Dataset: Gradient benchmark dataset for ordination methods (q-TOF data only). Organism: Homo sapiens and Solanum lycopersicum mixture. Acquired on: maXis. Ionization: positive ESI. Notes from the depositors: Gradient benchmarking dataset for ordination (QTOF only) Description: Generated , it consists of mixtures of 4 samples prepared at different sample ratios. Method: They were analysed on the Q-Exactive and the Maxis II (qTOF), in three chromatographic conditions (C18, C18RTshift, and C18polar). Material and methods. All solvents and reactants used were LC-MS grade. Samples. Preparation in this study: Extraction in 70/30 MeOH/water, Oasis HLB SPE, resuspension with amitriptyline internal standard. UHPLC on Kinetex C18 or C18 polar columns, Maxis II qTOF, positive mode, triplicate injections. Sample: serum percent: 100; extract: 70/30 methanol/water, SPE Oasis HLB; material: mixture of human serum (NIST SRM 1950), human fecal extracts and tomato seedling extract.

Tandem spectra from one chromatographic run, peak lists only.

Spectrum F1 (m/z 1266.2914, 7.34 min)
w up to 10%: 460.2549 478.3308 498.3445 673.2493 992.6727 1013.6534 1014.6529 1046.5874
m 10 to 30%: 104.1063 184.0721 459.2473 497.3426 519.3226 991.6716 1044.5903 1045.5851
s 30 to 70%: 518.3209
vs over 70%: 496.3404

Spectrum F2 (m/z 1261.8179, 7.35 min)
w up to 10%: 478.3276 497.3416 511.3592 515.3125 762.9797 1011.6523 1015.6569 1044.5878
m 10 to 30%: 459.2475 510.3527 519.3248 1010.6514 1011.1500 1013.6545 1014.6607
s 30 to 70%: 496.3390
vs over 70%: 104.1065 518.3214

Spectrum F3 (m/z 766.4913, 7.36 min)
w up to 10%: 146.9808 240.0969 313.2739 314.2726 449.1985 461.2555 478.3273 479.3319 497.3431 515.3126
m 10 to 30%: 105.1111 460.2521 496.3398 519.3247
s 30 to 70%: 184.0733 518.3209
vs over 70%: 104.1066 459.2489

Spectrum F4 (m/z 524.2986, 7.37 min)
w up to 10%: 163.0162 185.0770 211.0318 256.0096 273.0022 282.0073 284.0055 313.2714 419.2515 494.2368 496.3383
m 10 to 30%: 124.9994 240.0991 375.9989 479.3333
s 30 to 70%: 104.1067 478.3306
vs over 70%: 184.0725

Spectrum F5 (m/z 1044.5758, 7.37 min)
w up to 10%: 417.0084 461.2510 518.2516 520.3326 537.2471
m 10 to 30%: 378.9867 460.2493 478.3296 497.3434 673.2415 674.2608
s 30 to 70%: 184.0730 459.2513 496.3421 519.3261 1044.5770
vs over 70%: 104.1062 518.3218

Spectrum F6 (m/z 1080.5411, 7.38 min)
w up to 10%: 408.9994 435.0102 585.2286 690.3188
m 10 to 30%: 184.0732 316.9843 378.9910 459.2468 496.3423 519.3241 673.2432 674.2440 689.3298 1045.5878
s 30 to 70%: 688.3286 1044.5785
vs over 70%: 104.1070 518.3205

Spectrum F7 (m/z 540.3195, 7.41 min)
w up to 10%: 86.0936 313.2748 322.9607 334.9575 419.2530 437.1968 483.2474 499.2094
m 10 to 30%: 124.9979 240.1033 264.0552 345.1974 363.2944 481.2081 528.3373
s 30 to 70%: 184.0746 478.3327
vs over 70%: 104.1061

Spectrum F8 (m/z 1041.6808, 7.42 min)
w up to 10%: 102.0865 185.0795 332.0697 459.2514 479.3201 498.3436 519.3214 528.3433 546.2446 548.3566
m 10 to 30%: 497.3422 518.3206 547.3548 1041.6830
s 30 to 70%: 104.1065
vs over 70%: 184.0734 496.3390 546.3545

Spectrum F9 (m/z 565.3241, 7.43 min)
w up to 10%: 86.0954 163.1449 345.2068 363.2155 369.2089 465.2284 481.1964 499.2148 509.1724 510.2707 528.3456 528.3681 529.3505
m 10 to 30%: 146.9822 184.0723 363.2911
s 30 to 70%: 104.1077
vs over 70%: 509.2646

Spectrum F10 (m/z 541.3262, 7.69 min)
w up to 10%: 86.0937 163.0142 184.0728 216.9787 240.0986 339.2210 445.2009 445.2680 475.2116 476.2142 486.2656 504.2726 505.3440
m 10 to 30%: 146.9816 504.3431
s 30 to 70%: 104.1063 339.2885
vs over 70%: 485.2627

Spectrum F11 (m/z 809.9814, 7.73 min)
w up to 10%: 124.9988 185.0741 339.2829 361.9886 435.0103 485.2628 486.2629 524.3574 544.3372 552.5284 580.2571 699.2567
m 10 to 30%: 378.9840 504.3403 523.3578
s 30 to 70%: 104.1066 522.3568
vs over 70%: 184.0735

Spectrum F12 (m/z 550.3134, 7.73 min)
w up to 10%: 124.9957 163.0148 181.0264 185.0787 224.1056 282.0051 339.2856 378.9861 520.2473 522.2485 523.3631
m 10 to 30%: 240.0997 273.0031 504.3455 505.3468 522.3620
s 30 to 70%: 104.1064
vs over 70%: 184.0726

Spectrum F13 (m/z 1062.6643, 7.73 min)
w up to 10%: 105.1100 184.0717 332.0774 486.2680 487.2663 504.3406 505.3399 523.3667 536.3696 544.2460 546.3414 979.5934
m 10 to 30%: 522.3555 545.3413
s 30 to 70%: 104.1061 485.2633
vs over 70%: 544.3365

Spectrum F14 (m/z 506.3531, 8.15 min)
w up to 10%: 86.0977 87.0988 98.9844 104.0773 105.1090 166.0610 181.0273 185.0777 209.1630 240.0949 300.9597 340.2264 418.9986
m 10 to 30%: 124.9976
s 30 to 70%: 104.1067
vs over 70%: 184.0731

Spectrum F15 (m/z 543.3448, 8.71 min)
w up to 10%: 162.9417 163.0194 316.9909 322.9641 334.9615 423.0128 443.2601 487.2145 503.2630 507.3517
m 10 to 30%: 86.0962 146.9800 184.0700 240.0957 506.3567
s 30 to 70%: 341.3092
vs over 70%: 104.1076 487.2788

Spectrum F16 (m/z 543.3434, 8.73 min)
w up to 10%: 86.0976 105.1101 184.0724 216.9774 240.1013 334.9623 341.2351 342.3109 447.2186 477.2272 488.2848 506.2904 507.3560
m 10 to 30%: 146.9811 341.3040 506.3603
s 30 to 70%: 104.1066
vs over 70%: 487.2785

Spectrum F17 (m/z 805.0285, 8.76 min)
w up to 10%: 86.0959 198.0926 240.1067 322.0424 488.2813 506.2986 539.3855 543.3506 562.3160 686.3093 687.3040
m 10 to 30%: 184.0726 506.3578 524.3765 547.3494
s 30 to 70%: 487.2783 546.3499
vs over 70%: 104.1063

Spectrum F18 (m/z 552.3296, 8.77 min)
w up to 10%: 86.0976 124.9955 181.0238 185.0779 258.0062 258.1089 273.0096 284.0191 300.0177 507.3688 524.2704 524.3732
m 10 to 30%: 104.1071 240.0971 282.0026 522.2625
s 30 to 70%: 506.3576
vs over 70%: 184.0727

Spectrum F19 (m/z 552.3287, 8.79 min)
w up to 10%: 124.9993 158.0447 236.9829 254.9576 258.0063 273.9992 283.9992 522.2589 524.2600 539.2684
m 10 to 30%: 86.0963 256.0027 282.0067 341.3053 506.3669 524.3676
s 30 to 70%: 104.1055
vs over 70%: 184.0734

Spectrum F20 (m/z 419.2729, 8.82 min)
w up to 10%: 86.0965 102.0918 111.0444 112.9915 123.0421 171.0624 174.9913 273.0122 310.6952 341.2390
m 10 to 30%: 184.0760
vs over 70%: 419.2751

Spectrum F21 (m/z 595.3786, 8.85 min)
w up to 10%: 104.1065 108.0639 197.0796 312.3301 323.2244 592.6700
m 10 to 30%: 184.0738
vs over 70%: 595.3843

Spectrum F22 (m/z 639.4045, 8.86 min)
w up to 10%: 184.0745 289.1080 318.0170 339.2178 602.0420 622.0236
vs over 70%: 639.4105

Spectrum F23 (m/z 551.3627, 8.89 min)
m 10 to 30%: 184.0722
vs over 70%: 551.3561

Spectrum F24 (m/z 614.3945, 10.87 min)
w up to 10%: 215.0316 238.0645 251.0708 276.0745 281.0790 296.0975 333.1504 336.1686
m 10 to 30%: 264.0800 275.0704 277.0867 278.0970 291.1075 295.1006 309.1115 332.1409 335.1662
vs over 70%: 334.1592

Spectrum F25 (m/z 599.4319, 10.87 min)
w up to 10%: 312.3312 320.1999 321.2387 339.2079 341.3546 355.2138 360.2239 597.3066
m 10 to 30%: 338.2088
s 30 to 70%: 319.1944
vs over 70%: 337.2054

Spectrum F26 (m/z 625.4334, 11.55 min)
w up to 10%: 331.9530 393.9698 394.9699 413.9766 415.9708 455.9869 475.9940 477.9894 478.9906 541.0113 542.0081 558.0151 559.0225
m 10 to 30%: 540.0054
s 30 to 70%: 623.0330
vs over 70%: 622.0289

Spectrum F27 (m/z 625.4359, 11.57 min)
w up to 10%: 289.9409 331.9527 351.9583 393.9698 413.9783 415.9719 455.9852 457.9846 475.9912 477.9886 478.9935 541.0099 558.0140 559.0161
m 10 to 30%: 540.0051
s 30 to 70%: 623.0322
vs over 70%: 622.0289

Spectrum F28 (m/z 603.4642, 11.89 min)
w up to 10%: 121.0638 123.0410 124.0031 181.0836 197.0751 203.0267 209.0798 311.1438 321.1616 322.2192 358.2327 363.2343 443.1201
m 10 to 30%: 321.2122 340.2235 357.2300
vs over 70%: 339.2202

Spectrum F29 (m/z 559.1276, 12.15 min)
w up to 10%: 223.0398 223.0683 225.0445 225.0695 227.0406 228.0425 267.0052 281.0502 283.0498 285.0063 286.0089 287.0083 299.0614 301.0599 302.0605 357.0646 373.1068
vs over 70%: 559.1316

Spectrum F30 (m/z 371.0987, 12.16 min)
w up to 10%: 149.0441 168.0591 250.9693 269.9846 278.9709 355.0682
m 10 to 30%: 265.0216 268.0019 281.0511 283.0296 284.0331 286.0074 287.0030 300.0601
s 30 to 70%: 267.0018 268.9784 299.0599
vs over 70%: 285.0110
